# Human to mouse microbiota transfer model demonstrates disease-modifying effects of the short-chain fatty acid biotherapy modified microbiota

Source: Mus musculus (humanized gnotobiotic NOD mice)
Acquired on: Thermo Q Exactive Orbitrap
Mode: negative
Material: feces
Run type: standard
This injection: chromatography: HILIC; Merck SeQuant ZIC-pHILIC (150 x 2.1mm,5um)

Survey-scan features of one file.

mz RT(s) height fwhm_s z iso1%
325.8766 1065 3.7e4 59 - -
353.8779 1065 3.6e4 7 - -
391.8427 1066 7.7e4 105 - -
505.7941 1066 5.2e4 86 - -
547.7819 1066 4.5e4 66 - -
399.8291 1067 5.7e4 55 - -
247.9121 1067 5.3e4 19 - -
538.7807 1067 3.0e4 11 - -
534.7948 1067 2.9e4 9 - -
338.8604 1068 1.0e5 108 - -
525.7912 1068 4.2e4 87 - -
684.7430 1068 3.3e4 8 - -
232.8961 1069 4.5e4 62 - -
368.8704 1070 8.7e4 282 - -
285.8782 1070 7.7e4 84 - -
408.8298 1070 4.0e4 20 - -
486.8146 1070 3.3e4 8 - -
634.7639 1071 4.0e4 7 - -
342.8685 1071 3.1e4 23 - -
395.8532 1072 3.9e4 22 - -
154.9474 1073 1.2e5 212 - -
235.9536 1073 1.2e5 183 - -
581.7818 1073 4.1e4 44 - -
94.9905 1073 3.3e4 22 - -
94.9867 1073 3.1e4 50 - -
150.9381 1073 2.9e4 129 - -
100.9732 1073 2.9e4 14 - -
174.9545 1075 7.3e4 215 - -
568.7748 1075 3.5e4 38 - -
518.7953 1075 3.2e4 36 - -
100.9970 1076 3.8e4 23 - -
375.8699 1076 3.0e4 52 - -
469.8020 1076 3.0e4 30 - -
579.7689 1076 2.9e4 21 - -
358.8569 1077 9.4e4 86 - -
411.8409 1077 7.5e4 100 - -
263.8880 1077 4.5e4 52 - -
570.7828 1077 3.8e4 46 - -
511.8105 1077 2.9e4 27 - -
544.7710 1080 3.7e4 28 - -
529.7953 1080 3.5e4 16 - -
608.7482 1080 3.0e4 6 - -
586.7561 1080 2.9e4 12 - -
664.7386 1081 4.1e4 68 - -
656.7453 1081 4.0e4 33 - -
539.7957 1082 3.8e4 158 - -
381.8679 1082 3.3e4 160 - -
94.9916 1083 3.8e4 18 - -
168.9487 1083 3.1e4 141 - -
684.7371 1083 3.0e4 12 - -
322.8628 1084 7.2e4 83 - -
198.9544 1084 5.4e4 139 - -
537.7832 1084 3.0e4 7 - -
840.6941 1084 2.9e4 16 - -
388.8328 1085 1.0e5 106 - -
453.8304 1086 5.3e4 10 - -
105.9359 1086 3.0e4 263 - -
232.9247 1086 6.9e4 148 - -
473.8049 1087 3.7e4 83 - -
476.8147 1087 3.3e4 62 - -
221.9514 1089 8.0e4 14 - -
552.7588 1089 3.0e4 45 - -
536.2924 1089 2.9e4 37 - -
201.9651 1090 6.1e4 12 - -
370.8458 1090 4.2e4 25 - -
493.8010 1090 3.1e4 24 - -
382.8567 1091 5.6e4 37 - -
408.8304 1091 3.7e4 11 - -
189.0881 1091 3.4e4 17 - -
256.8900 1092 1.1e5 173 - -
443.8265 1092 4.5e4 19 - -
518.7975 1093 3.8e4 9 - -
469.7999 1093 3.3e4 25 - -
342.8669 1093 3.0e4 9 - -
440.8188 1094 4.8e4 23 - -
296.8847 1094 4.8e4 18 - -
486.8133 1095 3.0e4 7 - -
252.8928 1096 6.0e4 68 - -
142.9172 1097 8.6e4 581 - -
444.8269 1097 3.8e4 95 - -
491.7899 1097 3.0e4 46 - -
313.8633 1098 3.6e4 14 - -
526.7858 1098 3.5e4 34 - -
555.7678 1098 2.9e4 21 - -
423.8304 1099 5.2e4 22 - -
363.8602 1099 3.3e4 27 - -
485.8133 1099 3.2e4 34 - -
387.8370 1100 5.8e4 22 - -
550.7830 1100 4.1e4 15 - -
370.8458 1101 4.1e4 11 - -
367.8394 1103 5.5e4 14 - -
412.8346 1103 5.4e4 35 - -
429.8251 1103 4.6e4 21 - -
431.8172 1103 4.6e4 13 - -
465.8177 1103 4.4e4 29 - -
94.9697 1103 3.7e4 29 - -
100.9739 1103 3.5e4 18 - -
642.7501 1103 3.1e4 30 - -
638.7294 1103 2.9e4 7 - -
362.8566 1104 1.1e5 71 - -
415.8442 1104 4.7e4 41 - -
462.8086 1104 3.6e4 14 - -
355.8466 1104 3.6e4 18 - -
317.8659 1105 6.4e4 24 - -
420.8219 1105 5.1e4 14 - -
376.8428 1105 4.0e4 29 - -
390.8446 1105 3.9e4 81 - -
451.8150 1105 3.7e4 24 - -
247.9121 1105 3.5e4 8 - -
596.7551 1105 3.1e4 11 - -
650.7350 1105 2.9e4 13 - -
432.8333 1107 4.7e4 12 - -
323.8631 1107 4.1e4 13 - -
435.8419 1107 3.6e4 64 - -
533.7750 1107 3.3e4 28 - -
504.7963 1107 3.2e4 14 - -
341.8488 1107 2.9e4 18 - -
276.8928 1108 8.2e4 24 - -
379.8500 1108 7.3e4 17 - -
356.8439 1108 4.6e4 31 - -
398.8318 1108 4.4e4 16 - -
512.7819 1108 3.5e4 21 - -
314.8582 1108 3.2e4 32 - -
343.8620 1108 3.2e4 29 - -
352.8426 1108 3.2e4 21 - -
94.9700 1108 3.0e4 18 - -
586.7537 1108 2.9e4 22 - -
436.8358 1109 1.1e5 29 - -
309.8788 1109 8.9e4 30 - -
329.8747 1109 8.4e4 32 - -
326.8681 1109 8.3e4 19 - -
306.8705 1109 8.2e4 18 - -
386.8379 1109 6.1e4 24 - -
334.8553 1109 4.6e4 22 - -
337.8618 1109 4.5e4 18 - -
470.8135 1109 3.6e4 13 - -
515.7906 1109 3.2e4 32 - -
430.8184 1110 1.2e5 31 - -
552.7575 1110 3.4e4 22 - -
94.9883 1110 3.0e4 7 - -
594.7429 1110 3.0e4 16 - -
100.9925 1110 3.0e4 28 - -
438.8065 1110 2.9e4 8 - -
359.8526 1111 8.8e4 25 - -
409.8259 1111 4.2e4 47 - -
500.7841 1111 3.0e4 6 - -
405.8218 1112 3.7e4 22 - -
604.0692 1112 3.6e4 13 - -
540.7637 1112 3.1e4 11 - -
304.8913 1112 3.0e4 20 - -
486.7837 1112 4.3e4 57 - -
427.8094 1112 4.0e4 11 - -
397.8352 1112 4.0e4 16 - -
223.9104 1112 3.7e4 24 - -
413.8063 1112 3.2e4 54 - -
446.7921 1113 4.8e4 33 - -
415.8183 1113 3.9e4 16 - -
308.8642 1113 3.2e4 15 - -
349.8334 1113 3.1e4 6 - -
294.8765 1114 4.8e4 10 - -
335.8506 1114 4.2e4 23 - -
530.7673 1114 3.6e4 13 - -
466.7864 1115 8.2e4 18 - -
365.8433 1115 4.2e4 26 - -
291.8682 1117 4.8e4 39 - -
241.8944 1117 3.5e4 12 - -
282.8675 1117 3.3e4 15 - -
280.8725 1118 8.2e4 96 - -
406.8314 1118 8.2e4 37 - -
340.8274 1118 4.7e4 64 - -
422.8039 1118 4.4e4 19 - -
474.7736 1118 3.2e4 8 - -
508.7698 1119 5.0e4 15 - -
482.7592 1119 4.3e4 30 - -
370.8267 1119 3.4e4 33 - -
377.8159 1120 5.1e4 15 - -
385.7991 1120 3.9e4 17 - -
398.7839 1120 3.6e4 26 - -
496.7587 1120 3.1e4 18 - -
240.8796 1121 9.4e4 72 - -
642.7025 1121 3.9e4 19 - -
376.7968 1121 3.6e4 22 - -
601.7059 1121 2.9e4 19 - -
97.9594 1122 9.2e4 21 - -
298.8739 1122 7.8e4 65 - -
96.9517 1122 5.7e4 16 - -
331.8395 1122 5.5e4 19 - -
614.7089 1122 5.0e4 21 - -
399.7979 1122 4.9e4 9 - -
293.8608 1122 4.5e4 28 - -
369.8331 1122 4.4e4 32 - -
459.7735 1122 4.4e4 21 - -
554.6931 1122 3.9e4 24 - -
427.8016 1122 3.5e4 23 - -
520.7392 1122 3.3e4 11 - -
478.7900 1123 1.4e5 19 - -
96.9485 1123 9.2e4 10 - -
330.8417 1123 7.8e4 18 - -
160.9304 1123 4.9e4 31 - -
394.8074 1123 4.6e4 10 - -
